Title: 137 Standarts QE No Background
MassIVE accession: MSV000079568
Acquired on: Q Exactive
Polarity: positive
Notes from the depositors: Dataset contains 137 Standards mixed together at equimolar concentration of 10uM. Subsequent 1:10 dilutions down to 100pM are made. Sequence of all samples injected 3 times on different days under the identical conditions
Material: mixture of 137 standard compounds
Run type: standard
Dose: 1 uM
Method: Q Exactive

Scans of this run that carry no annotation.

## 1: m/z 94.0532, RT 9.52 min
strong (>30%): 94.0657
medium (5-30%): 94.0531 94.0417 93.0453

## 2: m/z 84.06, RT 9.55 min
strong (>30%): 84.0641 84.0562 84.0450
medium (5-30%): 84.0814

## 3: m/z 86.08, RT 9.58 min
strong (>30%): 86.0799
weak (<5%): 82.0473 80.9476

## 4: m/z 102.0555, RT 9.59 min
strong (>30%): 84.0814 84.0530

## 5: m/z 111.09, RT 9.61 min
strong (>30%): 111.0921
medium (5-30%): 97.0100 94.0655 88.0049
weak (<5%): 96.0689 96.0559 93.0701 84.0812 83.0610

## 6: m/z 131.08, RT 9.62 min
strong (>30%): 97.0100 88.0049 85.0767
medium (5-30%): 116.9719 115.9642 98.0482 89.9406
weak (<5%): 107.9507 98.0844 98.0423 89.0614 85.0402 78.9996

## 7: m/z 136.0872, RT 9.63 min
strong (>30%): 136.0871 95.0610
medium (5-30%): 119.0607 118.0784 117.0703 109.0765 96.0688
weak (<5%): 123.1630 108.0897 93.0452 91.0550 83.0609 81.0456

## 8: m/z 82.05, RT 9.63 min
strong (>30%): 82.0533 82.0487
weak (<5%): 79.0201 76.0793

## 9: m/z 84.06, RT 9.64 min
strong (>30%): 84.0644 84.0564 84.0451
medium (5-30%): 84.0813
weak (<5%): 83.0610

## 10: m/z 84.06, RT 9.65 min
strong (>30%): 84.0641 84.0563 84.0451
medium (5-30%): 84.0815
weak (<5%): 83.0609

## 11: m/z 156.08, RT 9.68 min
strong (>30%): 110.0717
medium (5-30%): 139.0742 114.0666 98.0479
weak (<5%): 156.0767

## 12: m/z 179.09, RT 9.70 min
strong (>30%): 137.0823
medium (5-30%): 179.0928 95.0609
weak (<5%): 161.0823 138.1025 120.0561 110.0715

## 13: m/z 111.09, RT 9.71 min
strong (>30%): 111.0921 88.0048
medium (5-30%): 97.0100
weak (<5%): 96.0688 96.0562 94.0657 93.0703 84.0813 83.0610 78.9995

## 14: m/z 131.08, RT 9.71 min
strong (>30%): 97.0101 88.0049 85.0766
medium (5-30%): 115.9647 98.0479 89.9404 78.9997
weak (<5%): 121.9662 116.9724 107.9509 98.0840

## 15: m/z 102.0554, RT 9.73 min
strong (>30%): 85.0846 84.0532

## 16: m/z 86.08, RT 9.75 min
strong (>30%): 86.0845 86.0799 86.0606 86.0436
medium (5-30%): 86.0374 85.0766
weak (<5%): 86.0068

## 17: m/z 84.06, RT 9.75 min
strong (>30%): 84.0640 84.0562 84.0450
medium (5-30%): 84.0812

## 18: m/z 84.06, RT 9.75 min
strong (>30%): 84.0644 84.0563 84.0450
medium (5-30%): 84.0814

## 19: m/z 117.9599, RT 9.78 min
strong (>30%): 94.9442 76.9336
medium (5-30%): 117.9601 88.0058

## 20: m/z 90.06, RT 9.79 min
strong (>30%): 88.0048
medium (5-30%): 87.0047 78.9995
weak (<5%): 84.9463

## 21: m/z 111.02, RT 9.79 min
strong (>30%): 88.0048
medium (5-30%): 97.0100 96.0562 94.0657 78.9994
weak (<5%): 96.0686 93.0707 84.0814 83.0610 82.0657

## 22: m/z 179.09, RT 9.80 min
strong (>30%): 137.0823
medium (5-30%): 179.0928 95.0609
weak (<5%): 162.1031 161.0826 120.0559 110.0715

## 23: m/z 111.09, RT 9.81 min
strong (>30%): 111.0920
medium (5-30%): 97.0100 88.0048
weak (<5%): 96.0687 96.0561 94.0656 84.0815 83.0610 78.9995

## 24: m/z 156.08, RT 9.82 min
strong (>30%): 139.0742 110.0717 98.0480
medium (5-30%): 156.0771 114.0667
weak (<5%): 139.1233 138.1023 97.0763 85.0402

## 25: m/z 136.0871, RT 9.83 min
strong (>30%): 136.0869 109.0765 95.0608
medium (5-30%): 96.0687
weak (<5%): 119.0606 113.9032 108.0561 107.0607 93.0452 91.0545 83.0609 82.0656 81.0452

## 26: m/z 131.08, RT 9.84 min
strong (>30%): 97.0099 88.0048 85.0766
medium (5-30%): 115.9640 98.0481
weak (<5%): 107.9505 89.9404 78.9997

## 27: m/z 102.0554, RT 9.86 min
strong (>30%): 102.0561 85.0845 84.0815 84.0532

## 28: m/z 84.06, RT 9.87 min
strong (>30%): 84.0641 84.0563 84.0451
medium (5-30%): 84.0812
weak (<5%): 83.0610

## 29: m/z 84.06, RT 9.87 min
strong (>30%): 84.0644 84.0564 84.0451
medium (5-30%): 84.0814
weak (<5%): 83.0610

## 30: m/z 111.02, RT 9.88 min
strong (>30%): 97.0101 88.0049
medium (5-30%): 96.0688 94.0657 78.9996
weak (<5%): 96.0561 84.0813 83.0611 82.0658

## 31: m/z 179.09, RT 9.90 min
strong (>30%): 137.0823
medium (5-30%): 179.0929 95.0609
weak (<5%): 162.1019 161.0823 138.1028 120.0559

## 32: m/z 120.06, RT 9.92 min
strong (>30%): 105.0704 93.0453 79.0298
medium (5-30%): 92.0580

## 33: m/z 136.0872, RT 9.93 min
strong (>30%): 136.0871 95.0609
medium (5-30%): 119.0606 109.0765 96.0687
weak (<5%): 108.0556 107.0612 94.0657 93.0454 93.0076 91.0546 83.0610

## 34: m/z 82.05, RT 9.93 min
strong (>30%): 82.0533 82.0487
weak (<5%): 79.0903

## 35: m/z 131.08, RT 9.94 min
strong (>30%): 97.0100 88.0048 85.0766
medium (5-30%): 115.9643 98.0481
weak (<5%): 131.0834 116.9723 107.9509 103.0701 101.1057 78.9998

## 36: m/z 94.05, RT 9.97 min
strong (>30%): 94.0656
medium (5-30%): 94.0531 94.0419 93.0448

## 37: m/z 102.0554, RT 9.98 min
strong (>30%): 90.0016 84.0816 84.0534

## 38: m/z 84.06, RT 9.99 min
strong (>30%): 84.0564
weak (<5%): 79.9620

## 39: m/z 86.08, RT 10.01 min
strong (>30%): 86.0845 86.0799 86.0607 86.0436
medium (5-30%): 86.0374 85.0766

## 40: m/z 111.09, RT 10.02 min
strong (>30%): 111.0921 88.0048
medium (5-30%): 97.0101
weak (<5%): 96.0688 96.0564 94.0656 84.0815 83.0611 78.9996

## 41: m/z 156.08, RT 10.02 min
strong (>30%): 110.0717
medium (5-30%): 156.0776 139.0740 114.0666 98.0480
weak (<5%): 138.0659

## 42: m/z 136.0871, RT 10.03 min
strong (>30%): 136.0871 109.0766 95.0610
medium (5-30%): 96.0688
weak (<5%): 119.0606 109.0109 107.0605 96.0960 93.0449 83.0610

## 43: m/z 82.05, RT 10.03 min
strong (>30%): 82.0658 82.0533 82.0487 81.0454

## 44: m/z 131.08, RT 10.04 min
strong (>30%): 88.0048 85.0766
medium (5-30%): 115.9645 98.0479 97.0100 89.9406
weak (<5%): 116.9724 107.9508 98.0846 78.9997

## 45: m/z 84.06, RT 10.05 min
strong (>30%): 84.0641 84.0562 84.0450
medium (5-30%): 84.0814

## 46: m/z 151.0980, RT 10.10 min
strong (>30%): 151.0979 111.0795 110.0717
medium (5-30%): 134.0713 124.0871 109.0764 107.0859 84.0562
weak (<5%): 123.0797 109.1013 109.0650 83.0609

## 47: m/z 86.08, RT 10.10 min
strong (>30%): 86.0845 86.0799 86.0607 86.0436
medium (5-30%): 86.0967 86.0373 85.0766

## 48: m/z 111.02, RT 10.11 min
strong (>30%): 97.0100 88.0048
medium (5-30%): 96.0688 94.0656
weak (<5%): 96.0560 84.0814 83.0610 78.9995

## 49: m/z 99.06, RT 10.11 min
strong (>30%): 82.0658
medium (5-30%): 97.0103 88.0049 81.0705

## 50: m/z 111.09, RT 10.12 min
strong (>30%): 111.0921 88.0048
medium (5-30%): 97.0101
weak (<5%): 96.0687 96.0561 94.0657 93.0703 84.0815 83.0611 78.9994

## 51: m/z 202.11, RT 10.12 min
strong (>30%): 161.0823
medium (5-30%): 202.1083 179.0934 120.0560
weak (<5%): 178.9599 114.9567

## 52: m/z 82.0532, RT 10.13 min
strong (>30%): 82.0657 82.0532 82.0486 81.0454

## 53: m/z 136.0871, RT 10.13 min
strong (>30%): 136.0871 109.0764 95.0610
medium (5-30%): 119.0607 96.0687
weak (<5%): 119.0735 108.0893 107.0607 94.0485 93.0455 83.0611

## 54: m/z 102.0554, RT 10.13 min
strong (>30%): 85.8678 85.0846 84.0814

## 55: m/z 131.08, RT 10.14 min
strong (>30%): 88.0048 85.0766
medium (5-30%): 115.9643 107.9509 98.0480 97.0101
weak (<5%): 116.9724 105.9880 89.9404 78.9996

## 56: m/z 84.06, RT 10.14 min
strong (>30%): 84.0641 84.0563 84.0451
medium (5-30%): 84.0814
weak (<5%): 83.0609

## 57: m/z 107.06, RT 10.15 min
strong (>30%): 107.0607 91.0548 79.0549
medium (5-30%): 105.0702 80.0502

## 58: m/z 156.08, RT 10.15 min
strong (>30%): 139.0742 110.0717 98.0480
medium (5-30%): 114.0666 97.0765
weak (<5%): 156.0771 139.1228 98.0970

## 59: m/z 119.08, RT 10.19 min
strong (>30%): 91.0548 87.0560
medium (5-30%): 85.0766
weak (<5%): 82.0107

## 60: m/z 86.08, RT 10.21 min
strong (>30%): 86.0845 86.0799 86.0606 86.0436
medium (5-30%): 86.0966 86.0374 85.0766

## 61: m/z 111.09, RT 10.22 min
strong (>30%): 111.0921
medium (5-30%): 97.0101 88.0048
weak (<5%): 96.0688 96.0560 94.0657 84.0814 78.9997

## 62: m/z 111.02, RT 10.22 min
strong (>30%): 97.0100 88.0049
medium (5-30%): 94.0657 78.9995
weak (<5%): 96.0686 96.0562 84.0813 83.0609

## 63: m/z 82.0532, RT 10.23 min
strong (>30%): 82.0657 82.0532 82.0488 81.0452

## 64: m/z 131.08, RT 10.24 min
strong (>30%): 88.0048 85.0766
medium (5-30%): 115.9645 98.0481 97.0101
weak (<5%): 121.9660 107.9511 98.0843 89.9403 88.0765 84.9811 78.9999

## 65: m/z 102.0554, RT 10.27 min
strong (>30%): 102.0557 84.0817 84.0728 84.0533

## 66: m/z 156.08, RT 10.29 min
strong (>30%): 110.0717
medium (5-30%): 139.0742 114.0670 98.0480
weak (<5%): 156.0782 139.1232 97.0766 85.0405

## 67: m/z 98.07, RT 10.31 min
strong (>30%): 98.0719
medium (5-30%): 87.0045 81.0454
weak (<5%): 83.0565 81.0707 81.0529 77.9993

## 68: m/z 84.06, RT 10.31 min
strong (>30%): 84.0640 84.0562 84.0450
medium (5-30%): 84.0814
weak (<5%): 83.0610

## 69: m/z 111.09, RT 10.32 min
strong (>30%): 111.0921
medium (5-30%): 97.0100 88.0048
weak (<5%): 96.0688 96.0562 94.0657 84.0814 83.0611 78.9995

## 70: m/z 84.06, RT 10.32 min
strong (>30%): 84.0640 84.0562 84.0450
medium (5-30%): 84.0814

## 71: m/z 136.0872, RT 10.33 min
strong (>30%): 136.0871 95.0609
medium (5-30%): 119.0605 109.0764 96.0687
weak (<5%): 108.0892 107.0609 93.0453 83.0609 82.0531 81.0455

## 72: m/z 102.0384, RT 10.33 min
strong (>30%): 102.0383
medium (5-30%): 90.0015 85.0845 84.0816

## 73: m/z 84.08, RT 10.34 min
strong (>30%): 84.0641 84.0562 84.0450
medium (5-30%): 84.0813
weak (<5%): 83.0608

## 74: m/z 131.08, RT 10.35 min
strong (>30%): 97.0101 88.0048 85.0767
medium (5-30%): 116.9719 115.9643 98.0479
weak (<5%): 107.9506 98.0843 89.9406 87.0047 78.9995

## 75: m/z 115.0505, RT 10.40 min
strong (>30%): 115.0504 97.0653 82.0532
medium (5-30%): 98.0608

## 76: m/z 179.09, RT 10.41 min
strong (>30%): 137.0823
medium (5-30%): 179.0928 95.0609
weak (<5%): 161.0823 120.0560 110.0716

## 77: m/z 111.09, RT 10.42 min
strong (>30%): 111.0921
medium (5-30%): 97.0101 88.0048
weak (<5%): 96.0689 96.0562 94.0656 84.0815 83.0610 78.9996

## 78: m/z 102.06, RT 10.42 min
strong (>30%): 99.8654 94.9946 91.0013 85.0850 84.0815 84.0530 82.0632

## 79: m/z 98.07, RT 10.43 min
strong (>30%): 98.0719
medium (5-30%): 87.0046 81.0454
weak (<5%): 83.0566 81.0535 77.9993

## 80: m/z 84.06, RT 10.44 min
strong (>30%): 84.0640 84.0563 84.0451
medium (5-30%): 84.0814
weak (<5%): 83.0611

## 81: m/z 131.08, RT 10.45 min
strong (>30%): 88.0048 85.0766
medium (5-30%): 115.9644 98.0479 97.0101
weak (<5%): 131.0825 116.9724 107.9506 90.0541 89.9406

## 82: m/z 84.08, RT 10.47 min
strong (>30%): 84.0644 84.0563 84.0450
medium (5-30%): 84.0814
weak (<5%): 83.0611

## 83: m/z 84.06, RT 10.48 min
strong (>30%): 84.0644 84.0564 84.0451
medium (5-30%): 84.0813
weak (<5%): 83.0615

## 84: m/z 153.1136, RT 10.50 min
strong (>30%): 153.1136 112.0873
medium (5-30%): 136.0870 111.0921 111.0801 110.0716 95.0609 85.0767
weak (<5%): 135.1173 109.1015 109.0765 97.0653 95.0859 82.0531

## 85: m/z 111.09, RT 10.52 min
strong (>30%): 111.0921 88.0048
medium (5-30%): 97.0100
weak (<5%): 106.0149 96.0686 96.0560 94.0657 84.0815 78.9996

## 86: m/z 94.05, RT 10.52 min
strong (>30%): 94.0532
medium (5-30%): 90.9221

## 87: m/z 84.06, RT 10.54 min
strong (>30%): 84.0641 84.0563 84.0451
medium (5-30%): 84.0814
weak (<5%): 83.0612

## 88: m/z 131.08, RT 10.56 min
strong (>30%): 97.0099 88.0048 85.0766
medium (5-30%): 115.9642 107.9509 98.0478 89.9405
weak (<5%): 116.9725 78.0146 76.9540

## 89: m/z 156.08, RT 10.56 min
strong (>30%): 139.0740 110.0717 98.0479
medium (5-30%): 114.0665
weak (<5%): 156.0771 98.0970 97.0764

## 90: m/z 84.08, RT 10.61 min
strong (>30%): 84.0641 84.0563 84.0451
medium (5-30%): 84.0814

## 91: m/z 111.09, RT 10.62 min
strong (>30%): 111.0921
medium (5-30%): 97.0100 88.0049
weak (<5%): 96.0687 96.0561 94.0657 84.0813 78.9994
